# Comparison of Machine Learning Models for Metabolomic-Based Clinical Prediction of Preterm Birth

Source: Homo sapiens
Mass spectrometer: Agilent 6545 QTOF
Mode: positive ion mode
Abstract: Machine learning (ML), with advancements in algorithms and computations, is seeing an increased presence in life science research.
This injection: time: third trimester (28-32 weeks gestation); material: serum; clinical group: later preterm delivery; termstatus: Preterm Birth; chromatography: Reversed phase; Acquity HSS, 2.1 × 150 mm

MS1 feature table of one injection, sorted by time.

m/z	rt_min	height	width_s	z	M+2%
465.266	4.98	1.9e3	6	1	-
265.104	4.98	9.3e2	5	-	-
165.089	4.98	1.5e3	4	-	-
760.945	4.98	1.3e3	15	2	-
694.920	4.98	5.3e2	14	-	-
639.387	4.99	6.8e2	16	-	-
211.131	4.99	6.2e2	5	-	-
712.420	4.99	5.1e2	26	-	-
678.404	4.99	4.7e2	5	-	-
814.482	4.99	9.8e2	14	-	-
271.115	5.00	1.7e3	4	-	-
196.094	5.00	1.2e3	5	-	-
179.064	5.00	1.1e3	3	-	-
231.122	5.00	4.9e2	3	-	-
976.073	5.00	4.7e2	13	2	-
207.099	5.00	1.3e3	5	-	-
323.122	5.00	5.8e2	3	-	-
805.482	5.00	4.7e2	20	2	-
175.073	5.01	1.0e3	4	-	-
221.114	5.02	2.8e3	3	1	-
873.516	5.02	5.8e2	20	-	-
861.517	5.02	5.2e2	17	-	-
109.101	5.02	3.2e3	3	1	-
372.224	5.02	1.1e3	3	-	-
817.483	5.02	9.2e2	15	-	-
692.414	5.02	6.2e2	25	-	-
823.486	5.02	5.8e2	18	-	-
767.953	5.02	5.0e2	13	2	-
131.001	5.02	4.9e2	6	-	-
850.516	5.02	4.8e2	12	-	-
219.063	5.03	1.3e3	3	-	-
362.189	5.03	1.0e3	3	2	-
738.960	5.03	5.3e2	15	-	-
880.518	5.03	4.9e2	26	1	66
105.033	5.03	1.6e3	3	-	-
153.091	5.03	1.1e3	8	-	-
761.948	5.03	6.3e2	16	-	-
926.551	5.03	4.7e2	21	-	-
213.110	5.03	4.7e2	9	-	-
111.080	5.04	2.2e3	4	-	-
816.481	5.04	1.7e3	15	-	-
872.013	5.04	1.3e3	13	2	-
297.130	5.04	5.8e2	5	-	-
702.407	5.04	5.6e2	20	-	-
260.038	5.04	4.9e2	3	-	-
747.439	5.04	6.9e2	22	-	-
171.101	5.04	5.0e2	5	-	-
257.099	5.05	1.2e3	3	-	-
239.089	5.05	1.2e3	8	-	-
114.091	5.05	9.4e2	4	-	-
205.083	5.05	3.3e3	4	1	-
235.094	5.05	1.5e3	4	-	-
215.127	5.05	1.2e3	4	-	-
285.130	5.05	5.0e2	28	-	-
604.380	5.06	5.4e2	10	-	-
219.099	5.06	5.0e2	3	-	-
641.401	5.06	4.6e2	15	-	-
247.093	5.07	3.3e3	3	1	-
739.459	5.07	5.8e2	9	-	-
816.981	5.07	1.4e3	14	1	-
925.550	5.07	7.0e2	17	-	-
984.583	5.07	5.6e2	18	-	-
706.424	5.07	4.7e2	6	-	-
928.048	5.08	1.2e3	11	2	-
249.109	5.08	1.1e3	5	-	-
361.182	5.08	9.7e2	9	-	-
253.140	5.08	6.2e2	17	-	-
794.490	5.08	5.0e2	16	-	-
386.273	5.08	4.9e2	8	-	-
534.347	5.08	1.1e3	3	1	-
983.081	5.08	1.1e3	12	1	-
124.557	5.08	6.2e2	6	-	-
934.553	5.08	5.9e2	15	2	-
177.088	5.09	1.7e3	3	-	-
252.189	5.09	6.7e2	5	-	-
927.548	5.10	1.4e3	14	-	-
267.994	5.10	6.2e2	6	-	-
879.020	5.10	5.0e2	13	2	-
199.131	5.10	4.7e2	3	-	-
335.136	5.10	2.9e3	4	1	-
145.070	5.10	2.2e3	6	-	-
983.583	5.10	1.4e3	13	-	-
287.146	5.10	1.2e3	20	-	-
232.985	5.10	1.2e3	7	-	-
509.291	5.10	1.0e3	6	-	-
189.088	5.12	1.0e3	3	-	-
858.506	5.12	5.6e2	27	-	-
123.080	5.12	5.2e2	3	-	-
969.571	5.12	4.9e2	26	-	-
913.545	5.12	4.9e2	27	-	-
935.549	5.12	4.9e2	26	-	-
145.571	5.12	4.6e2	4	-	-
384.203	5.12	7.0e2	3	-	-
207.063	5.13	1.8e3	3	1	-
483.293	5.15	1.1e3	3	1	-
300.216	5.15	1.4e3	3	-	-
251.089	5.16	1.3e3	4	-	-
594.361	5.16	7.8e2	4	1	-
251.088	5.17	1.3e3	4	-	-
269.099	5.18	2.1e3	3	-	-
583.328	5.19	1.9e3	3	1	-
207.159	5.19	1.5e3	11	-	-
291.111	5.19	1.5e3	12	-	-
150.091	5.19	9.3e2	5	-	-
123.057	5.20	9.0e2	10	-	-
131.085	5.20	7.7e2	2	-	-
406.216	5.20	6.1e2	4	-	-
251.125	5.20	2.5e3	8	-	-
436.259	5.20	8.4e2	8	-	-
240.121	5.20	7.9e2	3	-	-
553.318	5.20	5.2e2	5	-	-
608.376	5.20	4.9e2	4	-	-
222.149	5.20	4.7e2	3	-	-
210.065	5.21	2.5e3	3	-	-
405.208	5.21	7.2e2	8	-	-
212.063	5.22	1.1e3	3	-	-
135.044	5.22	9.9e2	4	-	-
210.110	5.22	4.6e2	3	-	-
207.099	5.23	2.6e3	4	-	-
271.115	5.23	2.2e3	4	1	-
107.513	5.23	6.2e2	3	-	-
317.193	5.24	2.1e3	9	1	-
269.136	5.24	1.6e3	6	-	-
316.172	5.25	1.1e3	5	-	-
698.784	5.26	2.7e3	3	2	-
709.776	5.26	2.6e3	3	2	-
717.758	5.26	1.6e3	4	2	-
720.766	5.26	1.5e3	4	2	-
283.115	5.26	1.1e3	4	-	-
243.120	5.26	8.1e2	7	-	-
299.182	5.26	7.1e2	6	-	-
222.110	5.28	5.2e2	4	-	-
725.743	5.28	5.0e2	3	-	-
386.240	5.29	9.1e2	5	-	-
208.130	5.29	1.6e3	5	-	-
297.130	5.29	1.4e3	4	-	-
279.120	5.29	1.3e3	5	-	-
295.151	5.29	5.7e2	13	-	-
186.149	5.29	5.6e2	6	-	-
627.355	5.29	5.0e2	3	-	-
139.112	5.29	4.6e2	3	-	-
231.158	5.30	3.4e3	3	1	-
206.115	5.30	1.1e3	3	-	-
497.308	5.30	8.1e2	6	-	-
144.062	5.31	4.8e2	3	-	-
343.172	5.31	2.7e3	5	1	-
261.110	5.31	9.6e2	4	-	-
449.234	5.32	5.3e2	8	-	-
184.206	5.33	6.6e2	3	-	-
480.285	5.33	6.8e2	7	-	-
327.177	5.34	5.1e2	11	-	-
231.023	5.35	1.4e3	3	-	-
223.094	5.35	1.0e3	4	-	-
267.156	5.35	5.8e2	4	-	-
479.281	5.35	3.3e3	7	-	-
228.128	5.35	4.8e2	6	-	-
325.124	5.37	1.7e3	4	-	-
153.091	5.37	4.8e2	18	-	-
215.065	5.40	8.9e2	9	-	-
218.211	5.40	7.5e2	3	-	-
111.080	5.41	2.5e3	10	-	-
285.130	5.41	1.1e3	5	-	-
272.185	5.41	1.2e3	4	-	-
331.172	5.41	4.7e2	13	-	-
207.099	5.42	1.3e3	7	-	-
197.117	5.42	1.2e3	3	-	-
638.723	5.43	5.7e2	4	2	-
630.740	5.43	4.6e2	3	-	-
619.750	5.44	8.2e2	3	2	-
179.106	5.44	4.9e2	4	-	-
523.308	5.44	1.9e3	7	1	-
237.110	5.44	9.7e2	5	-	-
247.086	5.45	1.3e3	4	-	-
209.114	5.45	1.0e3	5	-	-
107.070	5.45	7.6e2	3	-	-
121.557	5.46	5.4e2	2	-	-
286.200	5.46	5.4e2	4	-	-
145.017	5.46	4.7e2	3	-	-
425.300	5.46	2.2e3	3	1	-
373.182	5.46	8.2e2	4	-	-
101.043	5.46	6.7e2	4	-	-
279.120	5.48	1.0e3	8	-	-
241.104	5.48	6.7e2	5	-	-
223.169	5.49	1.1e3	4	-	-
227.161	5.49	6.4e2	3	-	-
386.241	5.49	6.2e2	3	-	-
608.377	5.49	6.0e2	4	-	-
182.190	5.49	1.4e3	4	-	-
241.204	5.49	1.2e3	3	2	-
327.177	5.49	4.6e2	10	-	-
191.068	5.50	6.5e2	5	-	-
123.080	5.50	6.0e2	4	-	-
400.290	5.50	4.9e2	8	-	-
343.171	5.51	1.8e3	3	-	-
227.059	5.51	8.3e2	4	-	-
214.143	5.51	7.7e2	3	-	-
255.157	5.51	6.2e2	4	-	-
171.102	5.51	5.7e2	4	-	-
273.169	5.51	2.2e3	4	-	-
211.094	5.51	1.5e3	3	-	-
134.547	5.51	1.2e3	3	-	-
233.076	5.51	9.7e2	4	-	-
284.057	5.51	4.9e2	3	-	-
125.541	5.51	4.6e2	11	-	-
253.141	5.52	2.8e3	4	1	-
223.094	5.53	9.5e2	4	-	-
497.308	5.53	7.1e2	5	-	-
156.560	5.53	4.6e2	3	-	-
299.182	5.54	6.4e2	11	-	-
567.334	5.55	1.2e3	6	1	-
215.127	5.55	1.1e3	4	-	-
233.138	5.55	5.8e2	3	-	-
375.198	5.55	5.6e2	11	-	-
277.102	5.55	5.5e2	6	-	-
225.146	5.57	6.4e2	5	-	-
208.035	5.57	6.1e2	3	-	-
217.990	5.58	9.4e2	3	-	-
252.180	5.58	4.7e2	7	-	-
235.154	5.58	2.2e3	7	-	-
269.136	5.58	1.9e3	12	-	-
160.991	5.58	1.5e3	3	-	-
101.060	5.59	1.6e3	6	-	-
283.151	5.59	1.6e3	4	-	-
137.054	5.59	8.9e2	3	-	-
202.017	5.59	8.2e2	3	-	-
239.125	5.60	8.5e2	6	-	-
197.115	5.61	9.8e2	5	-	-
444.316	5.61	5.3e2	7	-	-
267.120	5.62	8.1e2	12	-	-
208.130	5.62	5.0e2	7	-	-
281.099	5.62	4.7e2	4	-	-
403.229	5.62	4.7e2	11	-	-
156.068	5.62	4.7e2	4	-	-
249.109	5.63	2.2e3	8	-	-
221.078	5.63	1.3e3	3	-	-
245.174	5.63	1.2e3	3	-	-
205.083	5.63	8.7e2	10	-	-
611.359	5.63	6.8e2	6	-	-
351.110	5.63	5.7e2	3	-	-
223.049	5.63	5.7e2	3	-	-
86.517	5.63	5.2e2	5	-	-
232.115	5.63	4.6e2	3	-	-
161.065	5.63	1.3e3	4	-	-
434.158	5.63	9.4e2	3	-	-
202.113	5.63	8.2e2	3	-	-
345.187	5.63	6.9e2	5	-	-
217.082	5.63	5.9e2	6	-	-
191.128	5.64	3.0e3	3	1	-
99.080	5.64	2.6e3	4	-	-
218.087	5.64	1.9e3	3	-	-
172.028	5.64	1.8e3	4	-	-
292.070	5.64	1.6e3	4	-	-
235.092	5.64	1.4e3	5	-	-
465.200	5.64	1.4e3	3	-	-
117.091	5.64	8.3e2	4	-	-
109.101	5.64	5.0e2	6	-	-
247.086	5.64	4.9e2	3	-	-
336.086	5.64	4.8e2	2	-	-
337.093	5.64	4.6e2	2	-	-
71.085	5.65	9.9e2	4	-	-
291.052	5.65	5.8e2	3	-	-
136.056	5.65	5.5e2	5	-	-
112.991	5.65	4.7e2	4	-	-
265.141	5.66	5.0e2	9	-	-
275.101	5.66	2.5e3	3	-	-
177.088	5.66	1.6e3	3	-	-
419.224	5.66	6.3e2	9	-	-
329.156	5.66	4.7e2	14	-	-
186.221	5.67	1.3e3	4	-	-
167.117	5.67	6.1e2	5	-	-
184.206	5.67	1.5e3	3	-	-
234.112	5.68	7.3e2	4	-	-
128.106	5.69	7.8e2	4	-	-
142.122	5.70	7.6e2	5	-	-
181.120	5.70	5.2e2	4	-	-
494.300	5.70	9.3e2	8	-	-
475.206	5.71	1.5e3	3	1	-
207.159	5.72	1.7e3	3	-	-
325.156	5.73	5.9e2	4	-	-
333.144	5.74	1.4e3	4	-	-
247.153	5.74	6.3e2	3	-	-
144.982	5.74	6.1e2	32	-	-
81.520	5.74	4.7e2	9	-	-
250.165	5.76	4.6e2	6	-	-
151.070	5.77	1.2e3	3	-	-
227.164	5.77	9.9e2	3	-	-
253.141	5.77	8.8e2	6	-	-
263.185	5.77	7.6e2	3	-	-
463.250	5.77	7.2e2	6	-	-
153.128	5.77	1.6e3	3	-	-
135.117	5.77	7.5e2	3	-	-
347.137	5.77	4.9e2	3	-	-
98.984	5.78	1.7e3	4	-	-
210.112	5.79	2.3e3	3	-	-
315.177	5.79	6.0e2	5	-	-
155.047	5.79	4.6e2	3	-	-
309.226	5.79	6.2e2	6	-	-
310.200	5.80	4.6e2	3	-	-
357.188	5.81	3.1e3	6	1	-
309.130	5.81	5.9e2	4	-	-
265.104	5.81	8.5e2	3	-	-
301.162	5.81	4.9e2	6	-	-
241.141	5.82	1.7e3	4	-	-
249.109	5.82	1.6e3	3	-	-
274.141	5.82	1.4e3	4	-	-
123.081	5.82	9.3e2	3	-	-
239.162	5.82	8.6e2	3	-	-
327.176	5.82	4.9e2	13	-	-
507.276	5.82	4.7e2	10	-	-
269.099	5.82	1.5e3	5	-	-
314.232	5.82	1.4e3	3	-	-
200.128	5.82	8.3e2	3	-	-
238.143	5.82	4.8e2	2	-	-
421.222	5.82	4.6e2	3	-	-
251.088	5.83	5.7e2	8	-	-
300.216	5.83	5.1e2	3	-	-
341.190	5.83	8.6e2	4	-	-
229.075	5.84	1.8e3	5	-	-
246.130	5.84	1.4e3	4	-	-
202.614	5.84	9.5e2	4	-	-
311.146	5.84	8.9e2	6	-	-
276.084	5.84	2.0e3	6	-	-
217.589	5.84	1.1e3	4	-	-
117.091	5.84	1.1e3	4	-	-
403.228	5.84	8.9e2	5	-	-
203.111	5.84	6.7e2	8	-	-
327.142	5.84	6.3e2	5	-	-
296.108	5.84	5.8e2	4	-	-
220.087	5.84	5.2e2	5	-	-
140.068	5.84	5.1e2	9	-	-
312.649	5.84	4.7e2	3	-	-
186.005	5.84	4.7e2	7	-	-
71.085	5.85	1.9e3	9	-	-
263.058	5.85	1.3e3	4	-	-
281.097	5.85	1.3e3	4	-	-
324.135	5.85	9.1e2	5	-	-
107.966	5.85	8.3e2	3	-	-
245.047	5.85	6.7e2	4	-	-
131.929	5.85	6.0e2	6	-	-
416.148	5.85	5.0e2	3	-	-
425.212	5.86	3.2e3	4	1	-
212.098	5.86	3.2e3	4	2	-
343.067	5.86	2.4e3	4	-	-
155.038	5.86	2.4e3	5	-	-
223.049	5.86	2.0e3	4	-	-
219.089	5.86	1.8e3	4	2	-
235.092	5.86	1.8e3	8	-	-
205.083	5.86	1.8e3	6	-	-
297.061	5.86	1.3e3	4	-	-
345.157	5.86	9.8e2	4	-	-
360.057	5.86	9.3e2	4	-	-
432.163	5.86	7.6e2	4	-	-
332.120	5.86	6.5e2	5	-	-
231.107	5.86	5.4e2	4	-	-
533.186	5.86	4.7e2	4	-	-
319.083	5.86	4.6e2	4	-	-
313.148	5.86	3.3e3	4	2	-
202.113	5.86	2.9e3	5	-	-
321.121	5.86	2.6e3	4	-	-
419.194	5.86	2.4e3	4	1	-
314.148	5.86	7.4e2	4	2	-
217.089	5.86	6.9e2	4	-	-
331.617	5.86	6.9e2	4	-	-
281.023	5.86	5.0e2	4	-	-
469.192	5.87	5.9e2	4	-	-
456.140	5.87	6.8e2	4	-	-
582.352	5.88	5.7e2	9	-	-
203.065	5.88	5.0e2	3	-	-
375.234	5.89	2.9e3	8	1	-
283.151	5.89	1.7e3	4	-	-
196.130	5.89	8.9e2	3	-	-
285.065	5.89	4.7e2	8	-	-
581.349	5.89	2.1e3	8	-	-
237.109	5.89	7.8e2	6	-	-
329.193	5.90	1.9e3	6	1	-
136.056	5.90	1.0e3	7	-	-
290.044	5.90	8.6e2	7	-	-
336.086	5.90	4.8e2	8	-	-
172.028	5.91	2.2e3	6	-	-
123.080	5.91	1.2e3	4	-	-
156.068	5.91	7.2e2	5	-	-
241.104	5.91	6.6e2	5	-	-
181.122	5.91	5.0e2	5	-	-
465.247	5.92	6.1e2	2	-	-
112.991	5.92	5.6e2	10	-	-
208.102	5.92	4.8e2	9	-	-
239.125	5.92	3.2e3	5	1	-
156.138	5.93	9.6e2	3	-	-
355.126	5.93	6.8e2	3	-	-
263.125	5.93	5.1e2	18	-	-
229.141	5.94	1.9e3	3	-	-
179.105	5.94	1.5e3	4	-	-
86.517	5.94	4.8e2	6	-	-
161.065	5.94	1.4e3	10	-	-
374.214	5.95	1.5e3	5	-	-
273.167	5.95	1.4e3	3	-	-
223.130	5.97	2.8e3	4	-	-
625.375	5.97	1.6e3	7	-	-
152.016	5.97	7.9e2	3	-	-
551.302	5.97	4.7e2	7	-	-
